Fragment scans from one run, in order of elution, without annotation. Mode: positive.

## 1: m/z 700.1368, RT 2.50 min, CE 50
659.5732 : 100
150.5150 : 90
147.6572 : 88
75.6149 : 82

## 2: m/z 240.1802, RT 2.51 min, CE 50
62.7906 : 100
97.7125 : 93
218.0476 : 92
65.4189 : 85
127.9762 : 84

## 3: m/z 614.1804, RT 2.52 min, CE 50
614.1812 : 100
555.1671 : 78
496.1544 : 73
495.1468 : 52
481.1311 : 16
480.1233 : 8
466.1105 : 4
494.1411 : 4
479.1204 : 3
483.1446 : 3

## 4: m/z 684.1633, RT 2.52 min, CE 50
571.1541 : 100
607.7103 : 84
73.0470 : 82
89.0961 : 75

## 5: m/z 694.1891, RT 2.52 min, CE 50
557.1688 : 100
616.1784 : 92
276.4904 : 32
241.7526 : 30

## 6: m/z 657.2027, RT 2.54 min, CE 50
397.0088 : 100
419.7043 : 96
554.2592 : 93
346.9414 : 92
96.0904 : 81

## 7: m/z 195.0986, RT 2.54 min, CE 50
45.0334 : 100
89.0599 : 37
59.0608 : 11
75.8802 : 9

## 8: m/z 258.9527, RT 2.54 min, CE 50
167.0731 : 100
151.8232 : 48
159.0285 : 44

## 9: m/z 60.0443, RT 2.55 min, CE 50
60.0443 : 100
43.0178 : 31
42.0338 : 1

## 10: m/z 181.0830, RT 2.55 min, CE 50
45.0447 : 100
44.9678 : 22
159.1549 : 21
41.0683 : 19

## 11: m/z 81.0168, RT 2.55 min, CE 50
81.0169 : 100
65.9935 : 21
54.0340 : 8
63.0065 : 7

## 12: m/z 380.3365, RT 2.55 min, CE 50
89.0599 : 100
216.7162 : 88
73.2331 : 87
51.3334 : 85
86.4868 : 83
138.7305 : 83
205.2257 : 81
156.2298 : 80
62.4412 : 77
62.3832 : 77

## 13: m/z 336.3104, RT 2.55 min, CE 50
189.4657 : 100
264.5211 : 93
110.6688 : 92
124.7005 : 90
112.3723 : 89

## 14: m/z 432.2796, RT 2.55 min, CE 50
201.7447 : 100
376.2397 : 89
121.2068 : 78
115.0132 : 75
143.1831 : 72
58.4514 : 70
60.8797 : 70

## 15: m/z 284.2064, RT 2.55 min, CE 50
224.5404 : 100
243.0088 : 96
69.8763 : 92
179.5399 : 90
178.4918 : 86
78.6261 : 84
145.3354 : 84
251.6560 : 81

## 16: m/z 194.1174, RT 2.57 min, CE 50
135.0439 : 100
194.1177 : 52
106.1167 : 18
187.9298 : 17
63.9934 : 16

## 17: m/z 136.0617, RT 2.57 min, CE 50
136.0618 : 100
119.0350 : 75
110.0349 : 74
94.0397 : 47
57.0576 : 8

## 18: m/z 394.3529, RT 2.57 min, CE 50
134.0960 : 100
113.0251 : 73
96.2661 : 68
132.7597 : 67

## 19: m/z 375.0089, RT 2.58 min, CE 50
329.0054 : 100
211.9842 : 49
226.7460 : 44
100.0087 : 43
246.1082 : 41
212.8807 : 37

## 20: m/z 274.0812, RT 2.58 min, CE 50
137.0462 : 100
138.0494 : 78
98.0909 : 25
51.0138 : 23

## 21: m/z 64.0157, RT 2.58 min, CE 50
45.0018 : 100
52.6607 : 96
46.6258 : 92

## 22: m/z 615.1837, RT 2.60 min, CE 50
615.1839 : 100
556.1705 : 70
497.1553 : 67
496.1491 : 51
498.1533 : 22
557.1644 : 16
481.1302 : 12
495.1397 : 11
482.1261 : 10
467.1078 : 8

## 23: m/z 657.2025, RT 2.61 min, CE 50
533.6246 : 100
171.8106 : 97
82.2186 : 86
194.6641 : 76

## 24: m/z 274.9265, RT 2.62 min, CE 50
138.0650 : 100
193.1693 : 94
156.9899 : 87
52.9627 : 84

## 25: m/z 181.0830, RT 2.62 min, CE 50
45.0446 : 100
97.8232 : 17
175.7128 : 16
114.7526 : 15
106.9433 : 15
46.7027 : 15
59.7573 : 13

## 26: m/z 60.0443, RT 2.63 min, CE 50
60.0443 : 100
43.0178 : 36
42.0337 : 1

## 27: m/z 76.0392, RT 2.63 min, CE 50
76.0393 : 100
75.2106 : 66

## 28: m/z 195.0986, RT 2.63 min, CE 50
45.0335 : 100
89.0598 : 43
66.6879 : 12
54.5883 : 12
126.6293 : 12
86.4696 : 11
102.7190 : 11
46.7739 : 10

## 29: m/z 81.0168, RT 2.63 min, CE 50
81.0169 : 100
65.9936 : 19
63.0063 : 11
54.0338 : 6

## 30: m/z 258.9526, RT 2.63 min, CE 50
167.0736 : 100
159.0282 : 54
116.1169 : 37
58.0794 : 35

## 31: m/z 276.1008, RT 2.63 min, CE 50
244.0754 : 100
60.0807 : 79
58.0652 : 69
53.9294 : 45

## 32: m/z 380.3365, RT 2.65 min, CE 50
289.9214 : 100
172.9945 : 97
153.9353 : 91
98.1362 : 88

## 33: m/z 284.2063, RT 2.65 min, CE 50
80.6077 : 100
174.7019 : 90
168.0996 : 79
217.9529 : 79
181.5411 : 75

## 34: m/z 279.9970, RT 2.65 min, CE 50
81.4880 : 100
201.9706 : 89
132.6850 : 87

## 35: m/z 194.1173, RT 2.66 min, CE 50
135.0444 : 100
194.1182 : 61
58.0652 : 46
107.0485 : 22

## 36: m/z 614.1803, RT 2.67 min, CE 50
614.1808 : 100
555.1675 : 92
496.1540 : 89
495.1472 : 58
481.1283 : 17
480.1245 : 11
466.1069 : 5
494.1454 : 4
218.8432 : 3
251.2540 : 2

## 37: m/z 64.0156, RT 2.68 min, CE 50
42.6156 : 100
48.6977 : 81
59.9894 : 76

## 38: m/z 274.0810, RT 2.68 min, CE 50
137.0462 : 100
138.0490 : 64
123.8438 : 31
160.1449 : 30
150.1882 : 29
251.9342 : 28
139.8572 : 28

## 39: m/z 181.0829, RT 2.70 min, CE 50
45.0447 : 100
120.0047 : 25
123.8964 : 23
48.0230 : 18

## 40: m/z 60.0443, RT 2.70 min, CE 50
60.0443 : 100
43.0178 : 36
42.0338 : 1

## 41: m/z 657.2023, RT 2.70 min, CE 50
578.5529 : 100
398.8927 : 98
526.7849 : 94
391.3375 : 79

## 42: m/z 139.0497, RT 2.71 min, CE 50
139.0510 : 100
92.1102 : 10
121.0396 : 7
112.0403 : 4
94.0399 : 4
105.8894 : 4
59.0649 : 4

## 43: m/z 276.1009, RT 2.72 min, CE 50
244.0757 : 100
60.0810 : 77
141.0119 : 75
54.0340 : 46
58.0650 : 28
126.9856 : 28
73.0651 : 27
145.0057 : 27
185.0006 : 26

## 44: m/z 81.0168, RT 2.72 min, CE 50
81.0169 : 100
65.9934 : 30
63.0064 : 14
54.0337 : 11
40.9203 : 6

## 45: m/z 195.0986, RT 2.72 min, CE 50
45.0334 : 100
89.0596 : 42
96.8626 : 9
53.9971 : 9

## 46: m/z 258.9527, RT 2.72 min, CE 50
167.0732 : 100
72.0812 : 45
170.9689 : 43
140.0381 : 38

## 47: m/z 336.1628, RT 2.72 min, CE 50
203.1577 : 100
159.1487 : 98
228.4190 : 97
255.0233 : 89
182.4805 : 88
112.3468 : 87

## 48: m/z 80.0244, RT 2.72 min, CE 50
80.0251 : 100
63.9978 : 22

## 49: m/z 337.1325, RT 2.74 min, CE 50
322.1115 : 100
337.1341 : 86
168.0593 : 61
137.0171 : 60
241.8138 : 29
186.1791 : 28
233.8032 : 27
172.1031 : 24
142.9327 : 23

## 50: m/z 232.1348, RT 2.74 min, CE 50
160.1141 : 100
85.0285 : 52
72.0805 : 17
163.0807 : 17

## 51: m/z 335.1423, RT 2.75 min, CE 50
92.9742 : 100
196.1451 : 94
161.6577 : 92

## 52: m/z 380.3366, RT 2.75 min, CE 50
103.0084 : 100
209.3898 : 94
162.6961 : 86

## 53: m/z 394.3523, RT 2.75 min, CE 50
394.3482 : 100
65.1000 : 33
116.0043 : 32
123.6066 : 30
120.5056 : 30
123.0032 : 30
74.1254 : 29
114.1634 : 29

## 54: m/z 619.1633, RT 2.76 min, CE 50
501.1460 : 100
560.1660 : 74
500.1526 : 58
499.1530 : 32
498.1453 : 22
486.1257 : 17
559.1708 : 16
558.1739 : 14
221.7529 : 11
337.1842 : 11

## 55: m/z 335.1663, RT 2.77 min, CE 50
222.2311 : 100
111.2063 : 83
162.6145 : 79
178.5769 : 77
63.9510 : 73
123.6031 : 72
94.4543 : 69

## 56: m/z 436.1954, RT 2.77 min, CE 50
433.0162 : 100
175.2134 : 98
90.4538 : 98
63.3742 : 94
60.1290 : 93
128.6584 : 92

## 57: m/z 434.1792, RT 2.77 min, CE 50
197.9964 : 100
59.2102 : 83
102.4808 : 81
87.8356 : 80
55.9165 : 79

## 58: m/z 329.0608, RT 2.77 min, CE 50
95.1925 : 100
111.8029 : 81
172.8747 : 72
128.9289 : 66
79.0882 : 60

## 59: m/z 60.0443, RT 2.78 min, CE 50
60.0443 : 100
43.0178 : 32
42.0338 : 1

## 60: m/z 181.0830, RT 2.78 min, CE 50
45.0447 : 100
78.9898 : 47
62.9303 : 45
111.8481 : 45

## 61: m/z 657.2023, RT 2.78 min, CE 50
80.6085 : 100
182.0323 : 90
165.6188 : 89
85.3571 : 87

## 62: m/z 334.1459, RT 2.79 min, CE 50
91.0545 : 100
92.0579 : 65
58.0652 : 41
330.4018 : 34

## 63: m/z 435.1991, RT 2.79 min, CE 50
63.0016 : 100
52.6295 : 96
198.0784 : 90
101.4306 : 90

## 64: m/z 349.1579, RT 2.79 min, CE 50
59.0605 : 100
228.0701 : 33
61.9217 : 31
309.8048 : 31

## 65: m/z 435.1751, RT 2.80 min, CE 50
102.9652 : 100
328.0929 : 100
58.9461 : 98
265.7026 : 95
159.9153 : 91
182.0407 : 83
62.9561 : 83

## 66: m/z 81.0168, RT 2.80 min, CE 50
81.0169 : 100
65.9936 : 29
63.0064 : 12
61.6331 : 7
58.7172 : 6

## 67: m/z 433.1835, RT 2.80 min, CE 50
188.3007 : 100
421.1949 : 97
339.8256 : 88
138.6189 : 86
80.4213 : 71

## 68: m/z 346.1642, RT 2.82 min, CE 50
138.6761 : 100
77.1145 : 95
57.2885 : 88

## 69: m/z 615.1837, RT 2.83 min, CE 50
615.1845 : 100
497.1570 : 81
556.1702 : 75
496.1499 : 50
498.1494 : 27
557.1611 : 18
481.1277 : 11
482.1260 : 10
483.1300 : 10
495.1477 : 10

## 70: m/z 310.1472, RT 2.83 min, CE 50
101.0404 : 100
114.8439 : 61
53.3681 : 52
86.3327 : 48
131.3174 : 48
60.4477 : 47

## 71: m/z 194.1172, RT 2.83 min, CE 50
135.0443 : 100
194.1172 : 64
58.0651 : 37
93.5635 : 26
67.2085 : 23
70.1730 : 22
73.5472 : 20

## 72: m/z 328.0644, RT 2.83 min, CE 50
126.0459 : 100
116.2833 : 87
254.6962 : 86
110.3302 : 76

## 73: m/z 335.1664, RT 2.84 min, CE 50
61.3461 : 100
164.9022 : 100
146.4801 : 96
199.4710 : 95
119.2135 : 94

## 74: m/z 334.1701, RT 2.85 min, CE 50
92.0577 : 100
91.0544 : 87
58.0652 : 58
307.3274 : 38
103.9597 : 30
116.1282 : 29

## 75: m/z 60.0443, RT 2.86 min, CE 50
60.0443 : 100
43.0178 : 37
42.0338 : 1

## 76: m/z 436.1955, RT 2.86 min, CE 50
55.5422 : 100
53.5980 : 91
72.8809 : 90
136.2187 : 90
337.3417 : 86
204.9233 : 86

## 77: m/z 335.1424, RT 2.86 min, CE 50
181.6187 : 100
89.1096 : 92
184.2522 : 91
87.5573 : 85
110.2521 : 84
55.3237 : 81
129.1572 : 73

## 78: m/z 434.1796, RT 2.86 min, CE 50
88.2973 : 100
56.4536 : 98
180.3894 : 96
66.4658 : 95
107.5330 : 94
52.2426 : 90
121.8581 : 90
82.6596 : 87
113.7663 : 87
55.7908 : 85

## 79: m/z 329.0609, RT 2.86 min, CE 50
78.5478 : 100
126.2902 : 94
97.5027 : 92
154.6895 : 88
119.4677 : 78
116.6608 : 77

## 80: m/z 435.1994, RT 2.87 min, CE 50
110.9955 : 100
197.0835 : 99
141.7468 : 94
61.3436 : 91
121.4386 : 91
59.8380 : 88
51.4295 : 87
50.7531 : 87
158.0002 : 83

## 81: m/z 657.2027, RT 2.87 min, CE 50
77.0197 : 100
645.0749 : 91
617.5588 : 91
300.1996 : 88
599.7050 : 87
220.9906 : 85
567.4843 : 83
286.3055 : 83
537.1871 : 83
106.9241 : 83

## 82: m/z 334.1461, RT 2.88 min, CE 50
91.0544 : 100
92.0574 : 77
76.8735 : 35

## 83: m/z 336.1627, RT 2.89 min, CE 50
332.8284 : 100
324.3978 : 87
139.8341 : 87
165.8960 : 84

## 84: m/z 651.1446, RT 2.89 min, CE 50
615.1685 : 100
557.1627 : 56
498.1498 : 53
497.1419 : 52
483.1259 : 44
482.1184 : 35
542.1386 : 32
651.1446 : 30
541.1321 : 25
592.1304 : 21

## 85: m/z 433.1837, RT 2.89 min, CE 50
95.6371 : 100
405.5218 : 89
66.0718 : 88
53.7381 : 87
223.0014 : 84
170.3643 : 76

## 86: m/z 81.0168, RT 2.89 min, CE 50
81.0170 : 100
65.9936 : 22
54.0882 : 9

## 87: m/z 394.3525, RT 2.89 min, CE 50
394.3488 : 100
344.1595 : 33
51.9879 : 31
348.4275 : 29

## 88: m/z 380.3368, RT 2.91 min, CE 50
140.8142 : 100
57.2749 : 99
88.9509 : 98
125.3315 : 98
57.8149 : 92
78.9339 : 91

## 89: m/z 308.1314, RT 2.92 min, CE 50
145.0473 : 100
201.0737 : 67
101.0409 : 44
140.8794 : 40

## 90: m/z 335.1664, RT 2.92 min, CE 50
58.2961 : 100
207.9574 : 89
224.3363 : 86

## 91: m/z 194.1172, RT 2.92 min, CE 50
135.0443 : 100
194.1176 : 74
58.0653 : 35
75.9278 : 28
160.1114 : 28
98.9404 : 27

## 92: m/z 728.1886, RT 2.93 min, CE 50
521.1408 : 100
594.1597 : 47
331.7353 : 35
103.2873 : 32
81.8182 : 29

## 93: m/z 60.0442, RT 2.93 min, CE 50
60.0443 : 100
43.0178 : 37
42.0338 : 1

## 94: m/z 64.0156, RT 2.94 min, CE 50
59.3240 : 100

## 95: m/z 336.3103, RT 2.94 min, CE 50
115.9908 : 100
72.8931 : 84
128.0680 : 83
315.8133 : 82

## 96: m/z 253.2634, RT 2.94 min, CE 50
253.2639 : 100
72.8849 : 22
85.8732 : 18
101.9473 : 18

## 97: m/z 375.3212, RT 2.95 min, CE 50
273.6800 : 100
221.0538 : 84
205.5774 : 82
51.0391 : 79
192.7544 : 78
99.9340 : 77
126.2931 : 74
69.5454 : 72

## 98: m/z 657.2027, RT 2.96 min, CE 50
555.2030 : 100
574.4193 : 95
649.0938 : 90
92.3854 : 87
117.2082 : 85

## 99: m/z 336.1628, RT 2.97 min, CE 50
52.7314 : 100
233.8817 : 95
190.6160 : 94
56.9928 : 92
118.6367 : 89
59.6213 : 88
176.4792 : 81

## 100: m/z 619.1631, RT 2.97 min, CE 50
560.1701 : 100
501.1486 : 94
500.1522 : 67
499.1502 : 43
486.1252 : 20
559.1673 : 16
196.7642 : 13
534.1969 : 13
70.0726 : 12
189.8860 : 12

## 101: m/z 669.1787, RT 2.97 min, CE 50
616.1846 : 100
340.6867 : 46
368.2919 : 44
497.1465 : 40
524.5282 : 37

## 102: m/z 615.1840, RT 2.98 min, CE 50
615.1826 : 100
497.1548 : 76
556.1722 : 60
496.1513 : 41
557.1639 : 14
482.1324 : 13
498.1492 : 12
483.1314 : 11
481.1287 : 8
495.1465 : 7

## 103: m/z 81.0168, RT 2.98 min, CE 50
81.0169 : 100
65.9935 : 21
63.0067 : 10
59.5925 : 8

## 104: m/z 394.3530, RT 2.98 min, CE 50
394.3477 : 100
71.5538 : 49
180.6628 : 48
377.8519 : 41
72.2719 : 41
64.0026 : 39
57.6346 : 39
74.3402 : 38
56.3680 : 37

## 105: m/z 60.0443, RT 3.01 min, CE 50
60.0443 : 100
43.0178 : 37
42.0337 : 1

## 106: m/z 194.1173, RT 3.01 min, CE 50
135.0442 : 100
194.1181 : 30
57.5430 : 17
55.3301 : 17
155.1294 : 17
60.8575 : 16
46.8392 : 15

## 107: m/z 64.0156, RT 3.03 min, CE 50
47.2880 : 100

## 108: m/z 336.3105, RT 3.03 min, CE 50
54.8909 : 100
148.8782 : 100
59.7287 : 93
124.2740 : 90
121.6437 : 82
202.2632 : 81

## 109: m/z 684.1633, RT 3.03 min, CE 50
521.1416 : 100
73.0465 : 58
193.9140 : 41
512.2958 : 40

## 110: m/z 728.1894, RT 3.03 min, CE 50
521.1384 : 100
222.5669 : 65
86.9942 : 63
255.5510 : 60
147.4597 : 55
133.7031 : 54
99.7251 : 54

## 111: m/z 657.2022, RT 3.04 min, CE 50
328.1406 : 100
566.4765 : 97
183.1383 : 96
166.1268 : 94

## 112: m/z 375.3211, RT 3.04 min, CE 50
80.3065 : 100
179.5437 : 97
92.6388 : 92
60.2856 : 87
60.4544 : 86

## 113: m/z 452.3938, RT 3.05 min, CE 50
89.0597 : 100
273.2285 : 75
127.9643 : 65
119.9702 : 62

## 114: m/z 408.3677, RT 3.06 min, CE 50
182.4032 : 100
85.9678 : 96
97.1843 : 90
94.4772 : 87
372.9193 : 87
51.8157 : 86
105.9330 : 82
115.5838 : 80
53.4868 : 79
315.6117 : 78

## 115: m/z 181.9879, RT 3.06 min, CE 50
105.1918 : 100
71.9308 : 98
111.2053 : 95
142.2123 : 90
91.8994 : 87
102.0474 : 83
72.1553 : 77
48.4018 : 76

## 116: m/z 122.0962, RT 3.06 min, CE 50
122.0961 : 100
122.0715 : 7

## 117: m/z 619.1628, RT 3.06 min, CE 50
501.1482 : 100
560.1635 : 83
500.1527 : 56
499.1500 : 34
498.1487 : 16
185.9359 : 12
154.9036 : 12
146.1299 : 11

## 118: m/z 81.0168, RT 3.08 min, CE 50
81.0170 : 100
65.9936 : 22
63.0062 : 13
45.9651 : 10
44.0713 : 10

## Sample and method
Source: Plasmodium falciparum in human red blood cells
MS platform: Thermo Orbitrap Exploris 240
Health: infected
Time: 8 h
Dose: 41 µM
Strain: PfD7-GFP
Material: red blood cells
Sample: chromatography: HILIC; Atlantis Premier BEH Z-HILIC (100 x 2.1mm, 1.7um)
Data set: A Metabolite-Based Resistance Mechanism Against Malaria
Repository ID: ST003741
